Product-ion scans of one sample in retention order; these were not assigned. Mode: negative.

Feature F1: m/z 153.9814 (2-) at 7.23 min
Product m/z  abundance
79.957  4
80.965  100
153.982  24

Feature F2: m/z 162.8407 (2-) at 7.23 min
Product m/z  abundance
80.917  100
162.841  21

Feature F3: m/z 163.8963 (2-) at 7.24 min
Product m/z  abundance
61.988  45
78.919  100
163.897  24

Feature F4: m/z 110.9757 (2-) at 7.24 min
Product m/z  abundance
53.336  1
57.592  1
63.501  1
64.782  1
74.505  1
74.811  1
79.957  9
80.965  1
86.738  1
88.371  1
91.633  2
93.288  1
95.952  1
96.398  1
101.420  1
110.976  100
120.273  1

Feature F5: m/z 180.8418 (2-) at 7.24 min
Product m/z  abundance
78.919  100
80.965  4
99.926  5
180.842  60

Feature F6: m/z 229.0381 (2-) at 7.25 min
Product m/z  abundance
50.422  1
52.977  2
54.959  2
55.008  1
79.076  1
79.419  2
80.396  2
92.918  2
94.288  1
96.960  26
112.207  2
121.852  2
122.976  2
144.235  2
149.747  2
172.262  2
173.390  2
182.309  2
199.398  2
229.039  100
238.702  2

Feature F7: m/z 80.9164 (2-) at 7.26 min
Product m/z  abundance
80.917  100

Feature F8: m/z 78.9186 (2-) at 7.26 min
Product m/z  abundance
78.919  100

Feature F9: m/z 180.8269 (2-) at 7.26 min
Product m/z  abundance
78.919  86
80.965  3
99.926  3
180.827  100

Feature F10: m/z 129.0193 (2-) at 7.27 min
Product m/z  abundance
84.943  15
85.029  100
129.019  10

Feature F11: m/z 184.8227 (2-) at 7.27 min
Product m/z  abundance
80.917  79
96.960  6
184.823  100

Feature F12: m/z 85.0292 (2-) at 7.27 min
Product m/z  abundance
51.316  2
51.590  2
53.787  2
56.410  2
56.411  2
64.671  3
64.987  2
67.846  3
68.058  3
69.919  2
71.132  2
71.162  3
82.433  3
85.029  100
90.461  3
91.633  5

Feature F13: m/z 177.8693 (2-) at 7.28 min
Product m/z  abundance
53.090  5
53.175  5
68.046  6
69.235  6
70.520  6
70.595  5
78.919  100
80.917  97
85.876  7
90.590  6
91.835  6
95.097  5
107.508  6
109.675  5
110.686  6
112.668  5
112.929  6
115.311  6
160.843  26

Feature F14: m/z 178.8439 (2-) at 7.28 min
Product m/z  abundance
76.381  1
78.918  1
79.263  1
80.917  1
80.965  2
86.444  1
88.411  1
91.633  2
91.957  1
97.369  1
99.926  7
102.734  1
105.222  1
110.027  1
115.220  1
154.868  1
163.679  1
178.844  100

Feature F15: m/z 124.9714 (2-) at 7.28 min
Product m/z  abundance
59.534  1
66.676  1
72.581  1
72.795  1
77.326  1
79.957  3
80.981  1
81.953  57
91.344  1
92.719  1
94.981  3
95.577  1
96.977  48
96.993  14
124.972  100
136.324  1

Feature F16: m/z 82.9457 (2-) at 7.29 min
Product m/z  abundance
58.879  16
58.936  16
59.879  17
67.215  16
67.531  18
68.017  19
82.946  100
90.981  19
91.632  26
100.081  20

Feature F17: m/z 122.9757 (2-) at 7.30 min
Product m/z  abundance
59.013  1
64.970  2
79.957  53
94.981  48
122.976  100

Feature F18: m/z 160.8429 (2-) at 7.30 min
Product m/z  abundance
78.919  100
80.917  93
160.843  40

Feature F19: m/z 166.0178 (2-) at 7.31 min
Product m/z  abundance
61.988  21
78.919  1
79.957  12
80.917  52
80.965  1
102.056  2
106.981  8
124.007  3
166.018  100

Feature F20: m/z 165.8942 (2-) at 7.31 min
Product m/z  abundance
61.988  44
78.919  5
79.957  25
80.917  100
80.965  6
102.056  2
106.981  17
124.007  7
165.895  22

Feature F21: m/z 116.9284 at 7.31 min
Product m/z  abundance
73.029  1
99.926  10
116.929  100

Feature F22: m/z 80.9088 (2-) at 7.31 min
Product m/z  abundance
80.917  100

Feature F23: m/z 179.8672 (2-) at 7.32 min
Product m/z  abundance
61.031  7
61.988  7
64.023  7
64.422  9
70.448  8
73.495  7
78.827  8
78.919  12
79.957  20
80.917  100
83.097  7
84.740  9
88.591  6
91.375  7
92.204  8
100.530  8
109.964  8
136.040  10
144.882  10
152.165  9
155.353  9
158.612  8
162.841  9

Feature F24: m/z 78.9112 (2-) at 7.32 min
Product m/z  abundance
78.919  100

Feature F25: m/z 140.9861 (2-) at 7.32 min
Product m/z  abundance
52.661  1
55.875  1
56.877  2
58.971  1
59.013  14
62.240  1
68.998  1
72.484  1
76.482  2
80.917  4
82.050  2
85.592  1
87.524  2
94.981  8
95.728  2
96.819  2
96.960  13
104.869  2
122.976  50
134.830  2
140.986  100
145.409  2
148.051  2
152.831  2

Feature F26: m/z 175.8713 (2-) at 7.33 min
Product m/z  abundance
51.230  9
54.158  9
57.278  9
62.234  10
75.889  10
78.919  100
82.926  10
91.632  13
97.983  10
106.600  12
110.295  10
114.987  11
141.077  13
152.564  10
158.845  11
164.641  11
182.869  11
192.974  13

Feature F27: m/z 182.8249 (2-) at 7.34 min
Product m/z  abundance
78.919  40
80.917  44
182.825  100

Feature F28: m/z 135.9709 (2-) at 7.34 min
Product m/z  abundance
79.957  1
80.965  7
91.633  1
105.960  2
109.942  9
135.971  100

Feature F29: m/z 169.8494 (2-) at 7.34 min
Product m/z  abundance
76.570  1
78.919  5
80.917  13
169.850  100

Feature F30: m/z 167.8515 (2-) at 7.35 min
Product m/z  abundance
52.309  1
54.184  1
71.597  1
78.919  17
80.965  1
89.134  1
91.633  1
98.596  1
101.468  1
101.593  1
106.168  1
108.069  1
110.031  1
111.875  1
116.462  1
119.637  1
124.097  1
131.575  1
135.532  1
136.605  1
149.770  1
161.483  1
167.852  100
187.156  1

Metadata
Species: Mus musculus
Mass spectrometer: Thermo Exactive Plus Orbitrap
Preparation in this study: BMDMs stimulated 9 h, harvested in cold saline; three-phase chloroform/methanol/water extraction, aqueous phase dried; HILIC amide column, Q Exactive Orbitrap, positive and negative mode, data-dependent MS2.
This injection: method: HILIC, negative mode; treatment: cystine starvation plus LPS; genotype: wild type; material: bone marrow-derived macrophages; time: 9 h
Study: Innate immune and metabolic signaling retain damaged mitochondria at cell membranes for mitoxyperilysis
